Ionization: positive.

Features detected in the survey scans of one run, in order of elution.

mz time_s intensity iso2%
408.793 1088 4.3e1 -
126.968 1088 1.9e1 -
143.961 1089 3.7e1 -
110.521 1089 1.5e1 -
156.977 1089 2.9e1 -
147.970 1090 3.3e1 -
387.800 1090 7.1e0 -
115.966 1090 3.7e1 -
203.409 1090 5.1e0 -
185.984 1091 1.2e1 -
455.759 1091 1.1e1 -
385.828 1092 2.6e1 -
386.825 1092 2.4e1 -
131.928 1092 1.7e1 -
153.951 1092 1.6e1 -
137.977 1092 9.0e0 -
125.467 1092 7.1e0 -
159.971 1093 5.3e1 -
459.738 1093 5.8e0 -
154.991 1094 7.5e1 -
605.696 1094 6.1e0 -
143.961 1094 3.7e1 -
151.948 1094 8.1e0 -
213.897 1094 5.1e0 -
149.954 1095 2.0e1 -
184.981 1095 1.2e1 -
475.754 1095 4.1e0 -
386.834 1096 1.5e1 -
138.980 1096 7.1e0 -
108.964 1096 7.1e0 -
382.773 1096 3.0e0 -
117.930 1096 1.8e1 -
194.935 1096 9.7e0 -
449.760 1097 5.1e0 -
186.959 1097 4.6e1 -
171.992 1098 1.5e1 -
125.472 1098 6.1e0 -
128.954 1098 7.1e1 -
133.944 1098 7.1e0 -
303.888 1099 1.6e1 -
165.441 1099 1.3e1 -
271.852 1099 4.1e0 -
528.692 1099 3.0e0 -
293.851 1100 2.6e1 -
363.802 1100 2.2e1 -
155.980 1100 1.1e1 -
143.959 1100 2.9e1 -
103.954 1100 1.2e1 -
301.854 1101 8.9e0 -
217.880 1101 7.1e0 -
142.964 1103 4.0e1 -
115.966 1103 1.7e1 -
365.777 1103 5.3e0 -
140.988 1103 1.2e1 -
210.932 1104 1.3e1 -
154.996 1104 2.3e1 -
144.993 1105 6.1e0 -
100.500 1105 5.9e0 -
153.961 1106 5.1e0 -
468.757 1106 3.0e0 -
258.887 1107 4.7e1 -
160.976 1107 5.1e0 -
145.932 1107 2.6e1 -
131.930 1108 1.1e1 -
387.804 1108 4.1e0 -
234.867 1108 3.0e0 -
259.877 1108 9.3e0 -
126.986 1109 9.1e0 -
468.773 1109 3.0e0 -
364.787 1109 3.0e0 -
126.966 1110 7.1e0 -
111.036 1110 7.1e0 -
537.656 1110 2.0e0 -
139.966 1111 3.0e1 -
116.965 1111 1.8e0 -
466.716 1112 5.1e0 -
157.998 1112 5.1e0 -
128.957 1113 5.8e1 -
111.026 1113 1.0e1 -
131.929 1113 1.0e1 -
119.055 1113 3.0e0 -
105.956 1113 7.1e0 -
103.955 1114 1.1e1 -
294.880 1114 7.5e0 -
138.956 1115 3.0e0 -
108.955 1115 2.0e0 -
151.967 1115 2.0e0 -
115.969 1116 1.4e1 -
140.952 1116 3.6e0 -
117.940 1117 2.6e1 -
100.945 1117 6.1e0 -
139.965 1117 2.9e1 -
258.895 1117 2.8e1 -
126.961 1117 7.1e0 -
310.849 1118 1.1e1 -
115.979 1118 8.1e0 -
588.628 1118 2.0e0 -
153.965 1119 4.1e0 -
125.960 1119 4.1e0 -
159.973 1120 2.2e1 -
111.027 1120 8.5e0 -
112.958 1121 1.1e1 -
143.966 1122 2.7e1 -
130.970 1123 4.9e1 -
260.884 1123 5.1e0 -
191.942 1123 2.0e0 -
129.969 1124 4.1e0 -
258.888 1124 2.5e1 -
217.855 1124 7.1e0 -
160.980 1124 5.1e0 -
466.689 1124 3.0e0 -
145.931 1125 2.7e1 -
163.940 1126 1.4e1 -
158.964 1127 6.5e1 -
135.949 1127 3.1e1 -
118.944 1127 4.6e1 -
128.955 1128 4.6e1 -
512.792 1129 4.4e0 -
103.942 1130 2.0e0 -
107.947 1130 2.2e1 -
304.890 1130 7.1e0 -
276.911 1131 7.1e0 -
234.959 1131 4.1e0 -
275.885 1131 8.1e0 -
145.939 1132 3.4e1 -
183.988 1132 4.1e0 -
100.927 1133 1.0e1 -
111.975 1133 6.1e0 -
129.949 1133 4.1e0 -
415.719 1133 4.0e0 -
158.964 1134 8.1e1 -
117.930 1134 2.0e1 -
111.028 1134 1.0e1 -
151.963 1134 3.0e0 -
129.957 1135 4.1e0 -
193.922 1136 1.7e1 -
154.994 1136 9.6e0 -
107.073 1136 4.1e0 -
112.957 1136 7.6e0 -
139.031 1137 6.1e0 -
142.966 1139 1.9e1 -
113.967 1139 6.8e1 -
290.874 1139 3.0e0 -
107.958 1140 1.9e1 -
143.962 1140 3.0e1 -
129.037 1140 6.1e0 -
144.940 1140 3.0e0 -
100.933 1141 9.1e0 -
145.932 1142 3.2e1 -
146.940 1142 1.6e1 -
113.963 1142 6.5e1 -
128.954 1142 4.2e1 -
184.984 1142 7.1e0 -
117.936 1143 3.7e1 -
131.935 1143 8.6e0 -
101.045 1143 6.1e0 -
137.962 1143 4.1e0 -
139.028 1144 1.4e1 -
239.896 1144 2.0e0 -
102.084 1145 6.1e0 -
107.949 1146 2.2e1 -
470.802 1146 9.1e0 -
128.951 1146 4.3e1 -
118.945 1146 4.1e1 -
135.944 1146 3.3e1 -
100.925 1146 1.0e1 -
113.965 1147 6.9e1 -
136.955 1147 8.1e0 -
118.941 1148 3.1e1 -
142.968 1148 1.3e1 -
161.957 1148 2.0e0 -
264.862 1148 2.0e0 -
107.953 1149 2.5e1 -
246.854 1149 8.1e0 -
223.072 1149 3.0e0 -
128.955 1150 3.7e1 -
109.960 1150 2.0e0 -
315.828 1150 2.0e0 -
114.073 1150 5.1e0 -
100.932 1151 1.3e1 -
143.964 1152 3.5e1 -
252.879 1152 3.0e0 -
153.954 1153 6.1e0 -
102.090 1153 6.1e0 -
512.810 1153 4.1e0 -
158.968 1154 6.8e1 -
107.959 1154 2.4e1 -
142.968 1154 1.5e1 -
144.955 1154 8.1e0 -
131.979 1154 5.1e0 -
139.029 1155 7.1e0 -
105.959 1155 5.1e0 -
146.944 1156 1.9e1 -
149.960 1156 1.5e1 -
111.979 1156 7.9e0 -
163.117 1156 4.1e0 -
105.964 1156 5.4e0 -
145.936 1157 3.5e1 -
143.958 1157 2.7e1 -
276.930 1157 4.1e0 -
115.978 1158 4.1e0 -
161.972 1159 4.1e0 -
108.972 1159 2.0e0 -
118.944 1159 3.6e1 -
195.914 1159 7.1e0 -
158.964 1160 6.4e1 -
235.868 1160 9.1e0 -
130.968 1161 4.2e1 -
114.079 1161 4.1e0 -
297.063 1161 3.0e0 -
139.973 1162 9.3e0 -
141.003 1163 6.4e0 -
186.961 1163 2.3e1 -
140.965 1164 5.1e0 -
290.895 1165 5.1e0 -
258.875 1168 1.6e1 -
